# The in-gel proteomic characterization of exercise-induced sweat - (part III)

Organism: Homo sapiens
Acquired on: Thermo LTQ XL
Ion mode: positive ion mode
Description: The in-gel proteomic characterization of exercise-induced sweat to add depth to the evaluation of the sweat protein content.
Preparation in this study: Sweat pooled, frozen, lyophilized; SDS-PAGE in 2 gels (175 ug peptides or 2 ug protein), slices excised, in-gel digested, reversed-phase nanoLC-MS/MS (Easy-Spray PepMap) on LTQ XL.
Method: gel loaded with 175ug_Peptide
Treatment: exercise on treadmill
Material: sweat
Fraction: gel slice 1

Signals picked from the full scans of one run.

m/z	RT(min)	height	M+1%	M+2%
1126.702	54.87	4.2e3	-	-
356.071	54.87	4.0e3	-	-
429.090	54.87	3.7e3	-	-
1555.472	54.90	4.4e3	-	-
409.221	54.90	3.6e3	-	-
1293.805	54.93	4.7e3	-	-
1138.834	54.93	4.2e3	-	-
405.265	54.95	5.2e3	-	-
369.226	54.97	3.5e3	-	-
369.244	54.97	3.4e3	-	-
1113.385	55.00	6.6e3	-	-
407.205	55.00	5.5e3	-	-
447.273	55.00	5.1e3	-	-
1333.833	55.00	4.3e3	-	-
664.342	55.00	3.2e3	-	-
1166.478	55.04	8.8e3	-	-
1113.185	55.07	8.4e3	-	-
1333.403	55.07	7.3e3	-	-
1141.540	55.07	4.2e3	-	-
1139.837	55.07	3.2e3	-	-
1138.960	55.09	5.8e3	-	-
1101.558	55.09	5.5e3	-	-
353.249	55.09	4.6e3	-	-
397.282	55.11	2.3e3	-	-
1522.074	55.13	7.6e3	-	-
425.231	55.13	4.0e3	-	-
1140.534	55.14	5.6e3	160	-
1116.184	55.16	8.9e3	-	-
1139.462	55.16	5.9e3	-	-
400.986	55.16	3.1e3	-	-
1164.602	55.20	5.2e3	-	-
351.233	55.20	3.6e3	-	-
1292.091	55.23	4.2e3	-	-
1141.335	55.32	4.4e3	-	-
1116.385	55.38	7.3e3	-	-
1166.854	55.40	5.1e3	-	-
1155.723	55.40	5.0e3	-	-
1291.806	55.40	4.8e3	-	-
360.029	55.42	3.3e3	-	-
429.090	55.45	3.3e3	-	-
445.257	55.45	3.1e3	-	-
356.071	55.47	3.5e3	-	-
486.283	55.50	1.1e4	40	-
1555.303	55.50	7.9e3	-	-
415.037	55.50	3.1e3	-	-
1333.116	55.54	1.2e4	-	-
1277.368	55.54	4.3e3	-	-
1136.806	55.57	3.5e3	-	-
1515.411	55.61	1.8e4	139	-
1723.866	55.61	6.6e3	-	-
1141.210	55.61	4.7e3	-	-
383.241	55.61	4.4e3	-	-
609.389	55.63	7.6e3	-	-
780.374	55.63	3.1e3	-	-
418.996	55.65	7.0e3	-	-
1045.566	55.65	3.8e3	-	-
1515.074	55.68	8.1e3	-	-
1294.664	55.68	5.7e3	-	-
1166.728	55.72	7.6e3	-	-
1555.138	55.72	4.0e3	-	-
1155.474	55.74	6.4e3	-	-
1139.336	55.74	6.4e3	-	-
1141.085	55.74	3.7e3	-	-
1333.834	55.76	4.5e3	-	-
991.523	55.76	4.2e3	-	-
367.210	55.80	2.9e3	-	-
1261.362	55.81	4.7e3	-	-
437.215	55.81	3.8e3	-	-
1166.851	55.83	5.9e3	-	-
1803.301	55.83	3.9e3	-	-
1116.783	55.83	3.6e3	-	-
453.989	55.87	8.0e3	-	-
1141.335	55.87	7.0e3	-	-
1112.785	55.87	5.4e3	-	-
658.240	55.87	2.8e3	-	-
1803.050	55.89	9.9e3	-	-
1155.973	55.89	9.9e3	-	-
1555.470	55.94	5.7e3	-	-
1112.985	55.97	5.2e3	-	-
1802.795	55.97	4.8e3	-	-
1515.411	56.00	4.4e3	-	-
384.208	56.04	9.3e3	-	-
570.243	56.04	6.4e3	-	-
1129.956	56.04	6.1e3	-	-
1521.613	56.04	5.6e3	-	-
1166.728	56.07	6.7e3	-	-
1516.408	56.07	4.4e3	-	-
353.249	56.07	3.2e3	-	-
1262.626	56.13	7.4e3	-	-
961.480	56.18	6.7e3	-	-
701.327	56.18	4.3e3	-	-
551.258	56.18	3.6e3	-	-
409.221	56.18	2.9e3	-	-
1166.604	56.24	1.1e4	-	-
390.167	56.24	7.9e3	-	-
1507.500	56.24	5.3e3	-	-
351.233	56.29	1.6e4	-	-
443.212	56.29	6.5e3	-	-
1139.211	56.29	4.7e3	-	-
387.254	56.39	7.6e3	-	-
780.374	56.39	2.9e3	-	-
1155.849	56.47	8.9e3	-	-
1116.582	56.47	5.1e3	-	-
415.037	56.47	4.3e3	-	-
360.029	56.47	4.0e3	-	-
1112.984	56.49	8.0e3	-	-
383.266	56.49	3.6e3	-	-
569.214	56.60	1.1e4	-	-
1333.115	56.60	1.0e4	-	-
1333.260	56.60	7.9e3	-	-
1116.384	56.60	5.9e3	-	-
425.178	56.74	1.7e4	-	-
503.186	56.74	1.5e4	-	-
445.236	56.74	1.1e4	-	-
511.211	56.74	1.0e4	-	-
551.204	56.74	9.4e3	-	-
415.223	56.74	7.1e3	-	-
530.205	56.74	5.4e3	-	-
451.231	56.74	5.3e3	-	-
1333.545	56.74	4.5e3	-	-
1291.948	56.74	4.1e3	-	-
1167.104	57.03	5.0e3	-	-
400.985	57.03	4.8e3	-	-
1294.092	57.03	3.8e3	-	-
376.900	57.13	6.0e3	-	-
1390.980	57.14	5.6e3	-	-
382.260	57.14	4.3e3	-	-
1166.602	57.21	6.7e3	-	-
1115.982	57.21	4.1e3	-	-
467.169	57.29	1.0e4	-	-
1555.473	57.29	7.0e3	-	-
375.263	57.29	6.1e3	-	-
1555.637	57.35	7.3e3	-	-
1394.732	57.35	3.7e3	-	-
393.299	57.38	1.5e4	-	-
475.158	57.38	7.9e3	-	-
383.169	57.38	6.5e3	-	-
1166.849	57.38	3.1e3	-	-
1115.783	57.43	4.7e3	-	-
1518.613	57.43	4.3e3	-	-
370.344	57.43	2.3e3	-	-
1555.303	57.45	9.6e3	-	-
453.989	57.45	3.0e3	-	-
1116.183	57.47	6.0e3	-	-
413.267	57.49	5.3e3	-	-
1113.383	57.49	5.1e3	-	-
1112.784	57.52	8.4e3	-	-
428.250	57.52	3.1e3	-	-
1115.983	57.55	5.0e3	-	-
1554.796	57.60	7.4e3	-	-
437.215	57.60	2.7e3	-	-
385.257	57.66	5.0e3	-	-
1112.383	57.66	4.1e3	-	-
363.215	57.72	3.9e3	-	-
447.273	57.72	3.7e3	-	-
429.090	57.72	3.4e3	-	-
381.226	57.79	1.6e4	-	-
1113.184	57.79	8.8e3	-	-
407.205	57.79	5.2e3	-	-
1113.584	57.79	5.0e3	-	-
383.267	57.79	4.5e3	-	-
411.254	57.79	4.1e3	-	-
445.236	57.79	3.8e3	-	-
379.211	57.79	3.3e3	-	-
369.226	57.94	1.7e4	-	-
427.267	57.94	1.6e4	-	-
367.210	57.94	1.3e4	-	-
383.260	57.94	1.2e4	-	-
409.220	57.94	9.3e3	-	-
365.194	57.94	9.2e3	-	-
871.433	57.94	8.5e3	41	-
1163.599	57.94	8.3e3	-	-
441.211	57.94	8.2e3	-	-
383.205	57.94	7.9e3	-	-
399.255	57.94	7.9e3	-	-
397.239	57.94	6.6e3	-	-
381.189	57.94	6.0e3	-	-
421.221	57.94	4.6e3	-	-
355.174	57.94	4.5e3	-	-
385.221	57.94	4.1e3	-	-
423.236	57.94	3.7e3	-	-
413.234	58.09	9.2e3	-	-
381.244	58.09	7.7e3	-	-
961.480	58.09	6.4e3	-	-
450.270	58.09	5.1e3	-	-
369.190	58.09	4.4e3	-	-
525.232	58.09	4.4e3	-	-
430.230	58.09	4.1e3	-	-
355.210	58.09	3.6e3	-	-
1262.630	58.09	3.2e3	-	-
621.156	58.23	5.6e3	-	-
1263.631	58.23	4.0e3	-	-
401.218	58.50	2.5e3	-	-
415.234	58.64	1.8e4	-	-
397.222	58.64	1.2e4	-	-
376.284	58.64	6.9e3	-	-
388.341	58.79	1.8e3	-	-
853.587	59.28	1.7e4	-	-
801.498	59.28	1.2e4	44	13
845.525	59.28	5.5e3	-	-
765.498	59.28	4.9e3	-	-
553.299	59.28	4.1e3	-	-
603.410	59.28	3.4e3	-	-
509.272	59.28	2.9e3	-	-
375.200	59.28	2.2e3	-	-
683.398	59.28	1.6e3	-	-
773.445	59.28	8.0e2	-	-
537.340	59.44	8.3e3	29	-
823.540	59.44	6.7e3	-	-
493.314	59.44	4.5e3	-	-
829.493	59.44	1.5e3	-	-
817.472	59.44	5.6e2	-	-
683.435	59.60	1.2e4	-	-
419.316	59.60	7.0e3	27	-
727.461	59.60	6.9e3	-	-
771.487	59.60	5.8e3	-	-
815.513	59.60	3.0e3	44	-
859.540	59.60	2.0e3	-	-
550.629	59.60	1.8e3	43	-
711.430	59.60	1.6e3	-	-
755.456	59.77	3.0e3	-	-
799.482	59.77	2.0e3	-	-
843.509	59.77	1.0e3	-	-
407.301	59.77	6.9e2	-	-
649.450	59.93	2.6e3	-	-
352.340	60.10	5.0e3	18	-
639.630	60.10	3.4e3	36	-
393.287	60.26	3.9e3	-	-
768.540	60.26	2.2e3	-	-
551.504	60.26	1.4e3	-	-
507.514	60.26	1.1e3	-	-
357.283	60.26	7.0e2	-	-
385.348	60.26	5.9e2	-	-
371.102	60.40	7.2e3	-	-
383.332	60.40	4.8e3	31	-
429.090	60.40	3.7e3	-	-
357.148	60.40	3.6e3	-	-
445.121	60.40	2.9e3	-	-
607.176	60.40	1.6e3	39	-
369.352	60.40	1.4e3	-	-
357.068	60.40	1.4e3	-	-
531.145	60.40	1.3e3	-	-
355.264	60.40	1.1e3	-	-
367.337	60.40	1.0e3	-	-
361.027	60.40	8.7e2	-	-
475.379	60.40	6.0e2	-	-
927.497	60.56	9.8e2	-	-
513.134	60.56	5.8e2	-	-
412.046	60.65	5.0e2	-	-
387.153	60.75	3.3e3	-	-
950.006	60.75	2.4e3	153	-
369.142	60.75	1.9e3	-	-
1130.520	60.75	1.3e3	-	-
734.428	60.75	1.1e3	-	-
393.281	60.75	7.6e2	-	-
395.260	60.84	7.0e3	25	55
457.273	60.84	6.7e3	36	-
397.276	60.84	6.0e3	15	-
365.286	60.84	4.5e3	-	-
383.297	60.84	4.3e3	23	-
379.265	60.84	4.2e3	-	-
405.163	60.84	1.6e3	-	-
395.278	60.84	1.1e3	-	-
390.299	60.84	9.3e2	-	-
399.291	60.84	9.2e2	-	-
353.249	60.84	8.4e2	-	-
411.256	60.84	8.0e2	-	-
362.172	60.84	6.0e2	-	-
365.220	60.84	5.6e2	-	-
374.305	60.96	2.0e3	-	-
383.266	60.96	1.8e3	-	-
393.245	60.96	7.5e2	-	-
1112.984	61.13	5.7e3	-	-
1390.731	61.13	4.4e3	-	-
367.302	61.13	2.2e3	-	-
1115.985	61.29	1.1e4	-	-
360.325	61.29	8.4e3	18	-
1394.479	61.29	7.2e3	136	-
551.259	61.29	4.1e3	-	-
1398.730	61.29	3.7e3	118	-
664.343	61.29	3.2e3	-	-
1113.184	61.29	3.1e3	-	-
376.299	61.29	3.0e3	-	-
437.216	61.29	2.8e3	-	-
1390.481	61.29	2.7e3	179	-
758.418	61.29	2.5e3	-	-
429.242	61.29	2.2e3	-	-
1016.547	61.29	1.7e3	-	-
1400.476	61.29	1.6e3	94	-
1121.573	61.29	1.5e3	-	-
1116.185	61.46	1.2e4	-	-
1116.587	61.46	9.2e3	-	-
1394.730	61.46	9.2e3	97	-
779.371	61.46	7.9e3	-	-
1115.784	61.46	5.6e3	104	-
1398.981	61.46	4.9e3	91	-
1115.585	61.46	3.2e3	-	-
932.483	61.46	2.8e3	-	-
1119.986	61.46	2.6e3	-	-
1112.786	61.62	4.4e3	-	-
409.273	61.62	4.0e3	-	-
1119.184	61.62	3.9e3	-	-
1113.386	61.62	2.3e3	-	-
809.455	61.62	2.0e3	-	-
878.440	61.76	9.6e3	-	-
1116.987	61.76	4.2e3	-	-
1114.590	61.76	2.8e3	-	-
409.221	61.76	2.1e3	-	-
1126.579	61.76	1.7e3	-	-
413.268	61.77	1.1e4	-	-
991.525	61.77	4.8e3	-	-
1119.584	61.77	4.2e3	-	-
1118.983	61.77	3.6e3	-	-
1120.776	61.77	3.1e3	-	-
1045.567	61.77	3.0e3	57	-
1201.694	61.80	3.1e3	-	-
1116.384	61.86	1.1e4	-	-
1119.382	61.88	4.0e3	-	-
355.081	61.88	3.3e3	-	-
1147.602	61.88	2.2e3	-	-
780.374	61.91	4.2e3	-	-
879.443	61.94	5.6e3	-	-
1521.784	61.96	1.9e3	-	-
682.911	61.98	1.6e3	-	-
368.993	61.98	1.5e3	-	-
1116.584	62.01	9.9e3	-	-
367.994	62.08	2.2e3	-	-
402.965	62.10	2.2e3	-	-
356.895	62.12	2.1e3	-	-
376.901	62.14	5.9e3	-	-
392.867	62.16	1.4e3	-	-
420.993	62.20	1.3e3	-	-
352.873	62.26	1.5e3	-	-
428.842	62.31	1.4e3	-	-
503.109	62.31	1.2e3	-	-
371.945	62.36	1.3e3	-	-
1050.878	62.55	5.4e3	-	-
392.865	62.80	1.1e3	-	-
419.756	62.85	1.6e3	-	-
401.985	62.88	1.6e3	-	-
420.993	62.95	1.8e3	-	-
460.953	63.06	1.4e3	-	-
394.303	63.06	1.1e3	-	-
352.873	63.19	1.7e3	-	-
384.787	63.28	1.3e3	-	-
358.890	63.32	1.2e3	-	-
441.299	63.34	1.1e3	-	-
374.832	63.37	1.5e3	-	-
356.894	63.37	9.0e2	-	-
394.302	63.42	1.4e3	-	-
374.855	63.50	1.6e3	-	-
350.789	63.53	1.3e3	-	-
362.838	63.60	6.9e2	-	-
374.832	63.66	1.8e3	-	-
475.005	63.66	1.2e3	-	-
430.089	63.88	1.1e3	-	-
